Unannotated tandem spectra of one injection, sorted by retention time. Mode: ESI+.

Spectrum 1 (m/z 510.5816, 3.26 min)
mass/charge	intensity (%)
110.0704	48
116.0674	19
120.0785	35
129.0651	18
129.1013	45
136.0753	100
150.0656	15
155.0812	20
158.0929	35
167.0921	16
169.1316	15
172.0714	20
173.0901	22
173.1261	25
175.1188	49
195.0844	20
201.0884	29
213.0857	21
215.1443	15
224.1092	17
227.1066	22
234.0967	17
251.1104	15
252.1061	40
254.1475	16
277.1210	15
287.1358	27
288.1371	17
304.1607	20
309.1306	19
337.1966	24
380.1688	19
417.2413	29
465.2529	16
488.2769	45
493.2558	16

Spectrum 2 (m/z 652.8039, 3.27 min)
mass/charge	intensity (%)
102.0538	11
110.0708	7
129.1019	100
130.0859	18
130.1027	13
147.1127	24
157.0952	6
198.1241	6
201.0841	10
203.0846	8
209.0926	8
213.0865	23
215.1370	8
226.1183	51
240.1337	10
244.1287	28
245.1334	6
258.1466	21
267.1119	6
276.1551	19
277.1593	8
318.1100	7
332.1284	7
344.1262	28
345.1306	7
373.1721	6
389.2383	14
415.1643	20
470.2289	7
516.2114	8
518.2755	6
544.2056	33
545.2056	13
585.2490	7
629.2914	6
652.8051	74

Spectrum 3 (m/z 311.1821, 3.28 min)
mass/charge	intensity (%)
110.0703	19
113.0691	22
120.0806	44
121.0826	21
122.0634	24
127.0877	20
129.1012	48
130.0863	45
131.0733	22
144.0823	34
147.1127	54
148.1177	20
150.0524	21
156.0779	19
157.1343	20
158.0868	21
167.0404	21
168.0786	21
183.1059	20
183.1457	23
206.1165	23
207.1147	52
209.1008	30
218.1485	23
226.1275	23
239.0215	22
243.0817	21
257.0698	22
261.1158	21
263.1657	32
269.1294	22
277.1183	23
287.1541	55
293.1715	53
304.1801	22
311.1832	100

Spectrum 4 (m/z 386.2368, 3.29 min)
mass/charge	intensity (%)
110.0701	72
116.0675	39
120.0782	42
129.1008	86
130.0854	100
141.0617	52
144.0637	30
146.0614	28
147.1106	45
155.0807	44
156.0845	38
156.1072	47
157.1343	28
158.0934	44
159.0782	44
160.0839	29
173.1277	32
174.0967	27
175.1188	83
185.0887	40
187.0724	91
187.1432	41
195.0887	30
199.1798	73
201.1206	54
212.1034	34
227.1055	32
227.1745	27
229.1178	28
237.1110	28
255.1420	35
260.2079	28
268.1814	28
271.1762	53
291.0516	29
342.2106	32

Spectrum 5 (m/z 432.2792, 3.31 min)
mass/charge	intensity (%)
110.0687	39
110.0966	30
116.0711	33
120.0786	89
129.1007	91
133.0859	100
136.0753	70
145.0278	44
147.1127	40
155.0837	40
156.0750	55
158.0942	40
159.0893	43
175.1184	51
177.0543	53
177.1103	33
181.0920	40
183.1106	40
183.1470	43
185.0907	32
187.0769	30
201.1208	41
203.1167	28
211.1180	33
214.1100	31
235.1059	34
251.1544	35
259.1004	30
265.1254	30
279.1229	30
280.1346	29
297.1299	32
329.1818	35
366.1138	29
407.1800	30
429.2144	30

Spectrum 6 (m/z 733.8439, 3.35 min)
mass/charge	intensity (%)
129.1003	5
147.1126	5
171.1107	4
187.0711	9
217.0807	5
227.0657	40
228.0702	5
245.0768	30
248.1586	9
258.1068	4
286.1027	7
288.1190	24
298.1035	4
304.1132	4
316.1138	100
317.1168	18
349.2074	21
350.2101	4
369.1408	5
387.1501	60
388.1505	10
462.2907	8
486.2195	8
502.1788	7
520.1874	4
591.3347	4
601.2404	3
678.3676	4
702.2930	3

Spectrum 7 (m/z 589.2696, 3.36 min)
mass/charge	intensity (%)
110.0691	7
127.0443	5
129.1020	18
143.1186	7
147.1117	9
157.1326	100
158.1380	13
166.0832	5
169.1330	5
171.1147	8
172.0723	8
173.1308	6
185.0550	5
185.0909	7
185.1263	44
185.1635	12
186.1298	6
199.1061	6
202.0785	8
213.1206	6
213.1593	7
214.1179	5
242.1526	5
243.1303	7
248.1032	8
250.1234	5
282.0923	7
284.1923	7
298.1076	5
315.1715	7
340.1579	5
386.2349	5
413.1788	5
441.2117	6
546.2584	6
565.1880	6

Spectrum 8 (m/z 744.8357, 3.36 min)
mass/charge	intensity (%)
112.0401	5
129.1023	10
130.0466	4
130.0853	8
147.1138	12
175.1122	4
187.0728	6
199.0702	4
217.0813	4
227.0654	29
228.0687	4
230.1494	7
243.1343	4
245.0760	19
248.1606	20
258.1089	10
288.1193	19
289.1172	4
298.1019	6
316.1135	60
317.1166	11
318.1156	4
349.2076	17
350.2087	6
371.1905	7
387.1503	45
388.1520	7
462.2964	6
486.2156	7
520.1786	4
622.8011	6
623.2293	7
624.2206	4
726.8272	4
735.8339	6
744.8369	100

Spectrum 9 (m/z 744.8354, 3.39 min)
mass/charge	intensity (%)
102.0502	9
129.1001	14
143.0818	7
147.1111	18
173.0893	8
187.0728	9
187.1089	10
197.1267	9
199.0691	12
201.1226	9
212.1466	7
213.1174	8
217.0804	7
227.0652	35
230.1468	8
245.0772	19
248.1611	25
270.1070	8
288.1200	11
316.1141	56
317.1189	15
349.2069	19
371.1868	9
387.1485	35
400.1930	7
412.1767	7
480.2821	7
486.2316	8
487.2186	7
622.8013	7
623.2433	9
623.3114	7
698.2951	7
735.8403	7
736.3325	8
744.8341	100

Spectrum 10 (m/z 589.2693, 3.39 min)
mass/charge	intensity (%)
110.0701	31
119.0478	28
120.0816	28
129.1007	50
132.1021	30
136.0397	24
136.0727	37
147.1124	29
157.0950	31
157.1325	100
159.0853	25
175.1199	28
183.1141	27
185.0950	37
185.1276	53
200.1391	33
201.1256	41
213.0882	42
213.1257	48
215.1385	36
217.1303	25
218.1482	47
226.1562	28
229.1177	38
230.1194	40
242.0957	27
243.1369	24
256.1664	30
258.0993	35
324.1922	28
331.1476	25
373.1899	29
503.2811	25
527.2100	29
587.2857	25
587.3328	25

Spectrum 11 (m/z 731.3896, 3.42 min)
mass/charge	intensity (%)
110.0701	13
120.0823	11
129.1009	21
144.0657	11
159.0799	11
171.1112	12
185.0919	16
197.1260	13
199.1068	16
215.1423	11
217.0791	20
219.1327	13
227.0661	54
245.0764	45
258.1124	11
286.1036	10
288.1188	13
299.1351	18
316.1136	100
316.1846	67
317.1252	27
317.1451	21
317.1886	20
329.1823	11
349.2048	13
371.1891	14
373.1372	13
387.1484	87
388.1564	17
388.2154	16
398.2056	20
416.2131	22
417.2125	14
462.2912	12
486.2181	14
731.3894	16

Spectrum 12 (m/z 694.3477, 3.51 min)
mass/charge	intensity (%)
110.0728	13
129.1011	44
130.0498	13
143.1163	19
144.0677	14
147.1119	14
159.0750	16
171.1129	25
172.1156	14
183.1534	20
187.0721	16
187.1076	14
189.0871	16
192.0978	18
199.0714	20
213.1197	13
215.1005	17
217.0823	29
227.0661	61
227.1016	12
228.1382	14
237.1219	18
245.0756	50
246.0762	12
258.1079	20
286.1029	17
286.1414	16
288.1208	44
289.1211	19
316.1133	100
317.1153	27
387.1512	49
388.1552	19
428.2153	13
603.3326	12
694.3460	13

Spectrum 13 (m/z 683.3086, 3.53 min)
mass/charge	intensity (%)
116.0706	53
120.0803	58
129.1008	100
136.0734	41
138.0530	29
147.1124	30
157.1302	38
159.0889	29
161.0913	43
169.1341	30
171.0763	65
173.1305	32
182.0838	28
183.1442	30
189.0847	75
189.1212	30
197.1266	48
199.1784	34
213.0849	33
216.0948	31
228.1322	29
239.0978	29
242.1142	69
244.1676	28
256.1303	29
260.1239	60
281.1282	35
334.1866	28
351.1483	32
356.1219	33
357.1332	28
359.1783	29
373.1981	40
374.2107	44
589.2537	33
622.0252	79

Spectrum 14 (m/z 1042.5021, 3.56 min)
mass/charge	intensity (%)
138.0524	12
169.0944	12
175.0646	12
186.1209	13
187.0731	15
215.1405	12
240.1757	13
268.1675	13
269.1720	13
315.1421	13
316.1120	13
345.1780	16
413.1675	13
454.2210	13
473.1880	13
474.1808	13
482.2955	33
533.2198	14
543.2003	23
555.2837	15
561.2151	21
562.2147	16
573.2662	15
624.2692	14
629.3215	13
642.2991	14
712.3269	14
729.3116	15
780.3677	12
810.3489	15
810.3698	22
828.3663	100
829.3683	43
830.3752	18
1040.5656	13
1042.5051	48

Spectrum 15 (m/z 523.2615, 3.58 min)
mass/charge	intensity (%)
102.0516	57
110.0712	82
112.0896	33
115.0853	39
120.0788	100
129.1012	58
136.0759	31
141.0674	32
157.1331	34
158.0936	40
167.1203	39
169.1321	34
173.0915	44
181.0576	30
183.1145	31
183.1476	48
195.0826	35
197.1307	48
199.0698	28
200.1377	33
201.0906	28
201.1224	33
212.1013	39
215.1350	84
217.0819	68
231.1204	44
235.1077	29
245.0737	51
245.1246	35
251.1521	33
261.1353	33
309.1417	28
318.0867	28
322.1367	38
379.1884	34
414.2007	32

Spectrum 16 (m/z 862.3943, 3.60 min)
mass/charge	intensity (%)
129.1018	44
187.1071	64
233.0957	26
245.1120	45
258.1463	26
290.1190	41
300.1919	30
301.1919	25
316.1524	38
375.1283	26
399.1895	35
403.2025	26
425.2122	27
481.2465	26
498.2576	37
504.2349	30
530.2506	29
545.1969	50
546.1998	25
554.3118	25
557.2415	41
563.2113	83
564.2249	30
565.2082	25
597.3193	39
598.3199	32
600.2903	29
648.3103	42
658.2826	51
659.2944	38
676.2941	100
677.2991	30
830.4039	28
842.3926	26
859.4158	25
862.3974	63

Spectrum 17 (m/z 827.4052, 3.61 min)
mass/charge	intensity (%)
120.0775	13
128.0696	10
129.1006	14
130.0576	12
136.0737	14
159.0775	11
159.1089	14
170.0427	10
187.0702	28
197.1221	9
201.0873	16
201.1250	10
213.1234	10
215.1453	10
217.0798	10
231.1316	20
244.0877	10
258.1459	13
286.1371	41
287.1443	16
299.1218	13
373.1722	10
385.1436	13
385.2008	9
468.1946	11
484.2013	13
487.2435	11
528.2693	9
537.2779	15
538.2797	10
666.3365	9
697.3022	10
773.3895	10
823.3651	11
825.3539	100
825.8997	12

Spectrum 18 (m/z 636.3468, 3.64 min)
mass/charge	intensity (%)
102.0539	35
120.0777	35
129.0654	28
129.1017	100
136.0750	61
147.1124	44
155.0790	33
155.1143	29
173.1239	37
175.1172	45
182.1281	33
183.1119	91
187.1081	48
187.1405	33
199.1075	42
200.1391	75
201.1383	27
211.1345	29
215.1383	29
228.1683	29
229.1240	35
230.1157	58
233.1615	32
240.1449	28
242.1482	27
244.1318	39
245.1258	28
266.1151	29
286.1374	28
286.1717	33
308.1232	27
354.1741	29
387.1772	29
545.2951	43
564.2727	47
627.8441	33

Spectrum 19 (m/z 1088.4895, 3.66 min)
mass/charge	intensity (%)
129.1000	8
204.0831	2
226.1164	5
244.1285	7
318.1159	2
344.1258	4
357.1761	4
401.1461	2
433.1380	2
454.2262	3
503.2209	2
530.1897	12
551.2414	2
569.2599	5
624.2935	3
643.2754	7
644.2670	3
700.2993	4
701.2988	3
732.3193	17
733.3289	6
750.3573	2
757.3122	3
773.2955	4
773.3538	2
861.3972	2
869.3798	2
886.3703	7
887.3766	5
888.3922	2
955.9556	3
975.4522	3
999.4394	5
999.4578	5
1000.4495	3
1088.4865	100

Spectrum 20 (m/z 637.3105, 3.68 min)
mass/charge	intensity (%)
102.0539	10
120.0794	8
129.1017	100
130.0882	6
147.1127	8
185.0908	17
199.1058	6
201.0837	7
209.0915	13
213.0867	33
216.1353	7
226.1172	34
227.1192	6
234.1437	28
240.1336	16
244.1282	29
247.0723	7
258.1462	7
318.1145	8
332.1268	6
344.1240	20
344.2251	8
362.2383	14
373.1845	6
387.1697	6
391.1956	12
415.1608	9
477.2626	7
519.2903	7
520.2380	6
544.2024	12
585.2481	9
624.3326	16
631.3033	6
631.6390	7
637.3099	35

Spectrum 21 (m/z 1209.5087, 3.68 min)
mass/charge	intensity (%)
100.0751	5
110.0601	4
126.0540	5
138.0543	3
158.0819	7
168.0668	3
171.0637	5
182.0451	4
189.0762	4
190.1067	100
191.1104	11
200.0540	9
218.0656	46
219.0666	3
260.0748	4
284.0770	4
286.0905	15
287.0979	3
302.0848	5
304.1020	14
310.0915	7
328.1006	15
346.1136	36
347.1110	5
364.1238	21
365.1271	3
552.1912	6
698.2437	3
887.3404	4
1209.5100	15

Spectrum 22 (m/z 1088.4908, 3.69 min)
mass/charge	intensity (%)
129.1013	8
155.0902	5
186.0763	4
204.0883	7
213.0880	6
226.1189	6
230.1100	6
287.0858	6
298.1703	5
323.1658	4
341.1863	5
344.1335	5
418.1686	5
431.1993	5
442.2001	5
454.2156	6
530.1884	6
531.1852	4
531.2103	5
569.2499	5
615.2936	4
643.2767	6
644.2690	4
674.3359	4
701.2972	4
732.3220	18
733.3090	9
734.3152	5
886.3762	5
887.3546	6
955.4937	5
955.9658	4
976.4471	5
999.4478	7
1085.3986	4
1088.4928	100

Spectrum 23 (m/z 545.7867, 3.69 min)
mass/charge	intensity (%)
101.0720	20
110.0703	94
120.0789	20
129.1011	80
130.0627	19
130.0850	19
136.0761	34
147.1104	21
155.0799	18
159.0897	42
173.1287	23
183.1134	27
185.0900	17
187.1074	20
197.1273	24
201.1220	18
213.0859	39
217.0835	22
226.1151	25
226.1538	31
235.1158	22
239.1098	19
244.1645	87
245.1673	27
249.0982	55
267.1093	91
324.1752	18
341.2167	100
344.1332	31
353.1592	22
354.1725	18
371.1710	20
451.1930	31
518.2816	22
531.2834	18
545.7845	17

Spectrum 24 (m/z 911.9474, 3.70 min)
mass/charge	intensity (%)
129.1021	3
147.1124	4
227.0661	20
245.0770	20
258.1087	4
260.1967	10
288.1185	17
316.1146	100
317.1161	16
318.1199	4
375.2221	6
387.1512	77
388.1535	15
389.1577	3
446.2250	5
486.2180	14
487.2205	3
503.3181	6
604.3629	6
669.3423	3
702.2928	5
705.4114	8
706.4175	4
718.8767	4
818.4973	4
902.9393	3
911.9482	89

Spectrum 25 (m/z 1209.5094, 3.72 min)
mass/charge	intensity (%)
100.0751	12
111.0416	5
124.0751	6
126.0577	5
138.0574	7
158.0786	6
171.0667	5
182.0433	5
190.1072	100
191.1116	8
194.0806	5
200.0558	10
204.0861	7
206.0831	6
210.0735	5
218.0651	47
219.0717	8
260.0764	6
272.1137	8
286.0919	16
287.0962	5
302.0852	14
304.1016	18
305.1069	7
310.0911	7
328.1009	8
346.1111	49
347.1214	12
364.1230	24
365.1244	9
381.1275	5
382.1371	5
510.1853	6
552.1853	7
911.9493	6
1209.5070	15

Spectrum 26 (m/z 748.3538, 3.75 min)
mass/charge	intensity (%)
110.0729	35
116.0674	39
120.0806	27
129.1015	100
133.0626	36
174.0585	41
187.1067	32
200.1005	30
201.1219	31
213.1167	29
227.0994	30
233.0926	37
236.1012	28
258.1434	45
276.1493	29
286.1818	27
289.0845	77
315.1461	29
316.1280	34
320.1196	28
332.1319	38
360.1217	59
363.1724	31
367.1839	32
414.2236	30
496.2532	28
510.2700	29
515.2554	28
527.2087	28
529.2509	28
568.1907	27
718.0312	66
718.3762	39
719.4180	31
746.3773	28
748.3460	81

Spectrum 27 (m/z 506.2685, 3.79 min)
mass/charge	intensity (%)
104.0547	24
110.0708	60
120.0793	62
129.0665	31
129.1011	100
130.0481	29
136.0743	85
140.0688	28
141.0638	33
143.0792	28
156.0750	34
159.0884	38
169.0981	61
169.1304	29
171.1082	28
173.1331	27
183.1472	30
185.1253	30
187.1441	29
201.1173	23
213.0839	30
215.0995	34
215.1371	25
226.1196	25
229.1864	23
240.1352	30
262.0846	31
264.1396	25
281.1112	27
284.1509	28
294.1860	45
311.1480	24
322.1775	39
359.1683	24
369.2317	25
389.2007	25

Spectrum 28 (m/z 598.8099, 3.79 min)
mass/charge	intensity (%)
110.0698	13
129.1027	24
147.1106	26
155.0802	22
169.0594	19
173.1281	13
187.1075	22
199.1063	28
200.1377	27
201.1226	14
211.1449	16
214.1191	13
215.1017	32
226.1560	24
227.1028	68
228.1048	12
228.1343	19
229.1166	12
244.1650	100
245.1675	15
266.1133	38
282.1686	12
284.1221	22
326.1658	13
329.1452	32
357.2459	26
367.1606	14
379.2180	19
379.7260	13
395.1555	35
423.1854	14
428.2112	13
441.1975	14
505.7750	39
506.2764	18
563.3259	13

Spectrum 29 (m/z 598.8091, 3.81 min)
mass/charge	intensity (%)
120.0817	22
127.0860	17
129.1024	32
136.0740	30
147.1100	34
155.0808	26
173.1289	24
187.1078	22
199.1078	29
200.1395	50
201.1214	25
211.1414	22
213.0880	19
214.1184	23
215.1030	21
227.1026	62
227.1495	18
228.1003	24
228.1345	29
244.1642	100
266.1127	33
280.1652	20
284.1214	21
325.1858	19
329.1480	27
330.6984	19
367.1628	25
379.2190	41
383.1539	18
395.1573	25
396.1603	18
466.2708	24
505.7760	18
506.2817	18
563.3218	22
570.3627	17

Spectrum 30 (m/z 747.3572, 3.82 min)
mass/charge	intensity (%)
102.0561	18
110.0719	16
129.0644	48
129.1024	30
130.0874	40
136.0748	22
148.0604	20
173.0879	18
185.0913	24
186.0867	17
187.0685	19
197.0978	16
201.0858	24
201.1217	19
209.0895	23
226.1535	23
229.1183	18
235.1185	16
240.0968	88
241.0886	19
244.1265	16
258.1088	49
266.1443	19
298.1691	17
329.1463	32
369.1797	25
375.2225	19
385.1702	19
458.1925	25
521.2542	18
602.2872	17
644.2866	16
646.3320	18
674.3293	17
738.8568	23
747.3464	100

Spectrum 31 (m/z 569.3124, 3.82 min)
mass/charge	intensity (%)
110.0700	11
112.0857	4
120.0787	9
127.0858	5
129.1015	12
133.0602	5
136.0757	7
143.1125	5
155.0804	5
157.1336	5
160.1196	4
169.0980	6
175.1142	6
183.1443	5
185.0915	6
187.0747	5
197.1226	4
199.1098	4
201.1225	7
207.1135	8
213.1261	5
213.1610	5
255.1390	4
256.1269	4
274.1096	4
284.1190	5
310.1469	4
318.1364	4
325.2165	4
358.2026	4
370.1366	4
372.1707	4
474.1666	4
548.2262	4
567.3073	7
569.3139	100

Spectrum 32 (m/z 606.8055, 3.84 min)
mass/charge	intensity (%)
102.0525	27
110.0702	36
120.0792	100
129.1020	67
136.0738	36
141.0657	45
159.0789	42
171.1139	29
173.0918	38
173.1297	48
183.1138	39
184.1106	29
185.1690	32
187.0712	35
197.1287	26
201.1204	46
226.1542	44
230.1226	28
231.1154	26
235.1206	34
244.1659	75
245.1661	26
247.1185	27
249.1218	29
258.1393	26
296.1556	40
322.1863	38
341.1826	28
367.1897	27
427.1870	36
438.2008	31
463.2139	32
485.2588	48
485.7679	29
537.2267	37
553.2543	32

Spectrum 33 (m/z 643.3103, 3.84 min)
mass/charge	intensity (%)
102.0524	41
110.0689	47
127.0841	45
129.1001	40
130.0824	32
136.0749	58
137.0835	36
147.0774	44
147.1124	42
155.0797	95
159.0767	57
175.1199	50
183.1491	33
185.1289	41
187.0705	46
211.1401	49
213.0867	42
213.1239	50
215.1395	56
227.1027	60
229.1519	44
242.1203	37
244.0898	42
244.1279	39
244.1651	100
254.1522	42
260.2034	36
284.1229	45
313.1865	42
329.1480	35
340.1886	41
342.1837	48
375.2086	43
506.2393	35
521.7623	49
565.3012	32

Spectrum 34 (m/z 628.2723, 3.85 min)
mass/charge	intensity (%)
101.0728	45
102.0539	47
110.0699	36
129.1026	36
136.0750	81
147.1122	60
169.1295	38
173.1260	56
183.1487	53
187.1436	100
197.1290	44
200.1382	49
201.1238	72
211.1471	40
215.1375	72
226.1537	56
229.1172	45
229.1557	36
230.1169	44
231.0440	50
235.1162	45
243.1352	63
262.1523	37
310.6774	39
313.1553	38
325.1886	40
329.1750	59
338.1340	36
359.1990	36
407.7298	68
408.2315	37
409.2103	36
457.2371	37
473.2733	37
620.3447	48
625.3550	37

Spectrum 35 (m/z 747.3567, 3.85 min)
mass/charge	intensity (%)
110.0711	36
129.0643	29
129.1009	70
130.0843	35
147.1113	23
167.0752	31
168.0724	25
169.1328	32
175.0678	28
183.1142	24
187.0793	24
187.1067	23
198.0901	26
201.1202	33
213.0825	25
213.1183	23
226.1131	29
227.1044	24
229.1177	31
240.0947	100
242.1497	24
253.0992	31
258.1084	29
278.1183	25
311.1317	23
329.1447	46
330.1487	23
338.1699	23
407.2061	23
413.2261	38
458.2068	23
464.1956	23
488.2192	24
502.2144	23
566.3096	32
747.3655	53

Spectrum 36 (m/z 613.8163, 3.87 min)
mass/charge	intensity (%)
102.0568	28
110.0720	47
120.0810	43
129.1027	81
130.0860	30
133.0583	30
145.0943	42
155.0800	55
157.1344	34
159.0755	53
173.1300	30
187.0706	36
187.1072	36
197.1264	29
199.0703	28
199.1083	37
201.0850	28
211.1404	34
213.0822	30
213.1269	37
223.1100	30
226.1183	32
226.1535	29
227.1006	41
240.1295	37
243.1263	34
244.1666	100
249.0954	28
256.1277	28
260.1891	33
284.1272	69
355.1997	31
395.1602	31
441.1985	46
492.2740	35
521.2722	29

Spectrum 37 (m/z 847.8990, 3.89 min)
mass/charge	intensity (%)
120.0790	5
129.1018	100
130.0823	6
130.1044	8
147.1127	6
209.0909	5
213.0852	7
226.1180	41
227.1186	7
240.1352	10
244.1294	33
245.1280	5
262.1389	14
337.1468	7
344.1287	10
355.1603	9
373.1682	8
391.1934	5
409.2079	17
410.2112	6
516.2104	6
537.3011	14
544.2103	15
545.2059	5
585.2529	6
661.8232	5
666.3386	8
725.8659	6
726.3608	6
774.8502	5
787.3353	6
838.8849	6
839.4009	9
844.5099	8
845.5107	6
847.8989	99

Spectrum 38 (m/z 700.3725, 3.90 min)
mass/charge	intensity (%)
101.0686	34
120.0788	41
129.1006	100
130.0700	39
147.1095	35
155.0807	45
173.0920	45
184.1093	34
185.0927	37
197.1277	36
201.1218	62
209.0972	39
215.1427	64
226.1176	63
228.1354	41
229.1205	34
233.1485	63
240.1364	56
241.1183	34
244.0903	56
270.1491	35
286.1745	49
326.1693	40
343.1597	40
359.1207	35
371.1857	42
453.2332	34
456.1655	34
584.7971	34
589.2818	46
589.9395	35
618.8177	36
626.3244	45
634.8208	38
643.3364	62
691.3824	36

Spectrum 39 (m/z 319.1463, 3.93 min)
mass/charge	intensity (%)
138.0243	55
169.0776	32
178.0840	27
179.0507	35
181.0435	31
200.0971	30
201.1261	27
203.1152	58
207.1197	28
212.1167	50
215.0698	27
217.1177	33
221.1208	69
222.0893	27
224.0704	35
230.0609	27
235.1195	82
241.0838	36
242.0800	44
243.0651	50
244.1258	100
249.0906	46
252.1074	27
261.0782	31
277.1233	30
284.1233	74
285.1136	27
292.1296	27
294.1489	43
302.1212	35
310.1453	89
312.1649	41

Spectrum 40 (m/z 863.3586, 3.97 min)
mass/charge	intensity (%)
129.1014	18
130.0630	41
136.0744	36
143.0448	39
147.1099	15
155.0797	19
159.0909	23
193.0955	40
204.0850	15
221.0940	17
234.1422	36
235.1464	16
241.0933	18
242.0764	37
243.0780	17
256.0978	16
274.1186	100
275.1230	33
287.1419	26
302.1132	71
303.1101	15
341.1454	26
359.1360	66
360.1350	24
420.2223	24
531.2607	19
548.2806	19
712.8041	14
713.2960	23
713.8257	14
760.3465	20
777.2464	17
817.3835	37
845.8535	15
855.3472	15
863.3608	34

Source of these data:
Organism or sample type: Mus musculus
MS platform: maXis
Preparation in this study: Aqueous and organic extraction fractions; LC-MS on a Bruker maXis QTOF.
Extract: aqueous
Data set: Mouse dataset
Tags: Mouse
MassIVE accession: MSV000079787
